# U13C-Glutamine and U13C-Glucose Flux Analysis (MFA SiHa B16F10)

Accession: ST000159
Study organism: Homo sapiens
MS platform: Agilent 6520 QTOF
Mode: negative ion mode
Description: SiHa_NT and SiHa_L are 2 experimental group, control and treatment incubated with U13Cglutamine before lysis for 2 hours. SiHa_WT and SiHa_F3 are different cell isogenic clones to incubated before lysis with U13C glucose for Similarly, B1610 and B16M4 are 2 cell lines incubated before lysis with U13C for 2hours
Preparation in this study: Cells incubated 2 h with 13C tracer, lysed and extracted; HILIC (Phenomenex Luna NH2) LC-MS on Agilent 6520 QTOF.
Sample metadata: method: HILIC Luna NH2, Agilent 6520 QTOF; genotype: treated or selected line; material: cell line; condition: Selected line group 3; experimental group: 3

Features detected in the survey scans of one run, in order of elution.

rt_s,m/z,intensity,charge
13,326.029,1.4e3,-
20,176.932,1.2e3,-
25,310.902,1.5e3,-
32,209.066,1.1e3,-
34,465.158,1.4e3,-
34,272.100,1.2e3,-
36,846.630,1.2e3,-
39,210.925,3.0e3,-
39,194.933,2.3e3,-
43,249.030,2.3e3,-
46,442.133,1.1e3,-
46,312.903,1.1e3,-
46,143.106,1.0e3,-
51,272.103,1.2e3,-
51,235.179,1.1e3,-
53,249.033,2.4e3,-
54,261.058,1.4e3,-
56,263.008,2.3e3,-
56,176.929,1.0e3,-
58,235.181,1.3e3,-
58,171.138,1.1e3,-
64,352.853,1.3e3,-
66,326.032,2.5e3,-
67,329.092,2.6e3,-
68,209.068,1.2e3,-
69,409.240,1.1e3,-
71,352.857,1.2e3,-
72,999.926,1.5e3,-
74,261.055,1.2e3,-
81,176.929,1.3e3,-
85,332.272,1.1e3,-
86,983.005,1.5e3,-
88,171.138,1.1e3,-
88,209.066,1.1e3,-
89,406.158,1.8e3,-
89,212.078,1.1e3,-
89,93.034,1.0e3,-
91,327.027,1.2e3,-
93,211.076,2.1e3,-
94,289.059,2.8e3,-
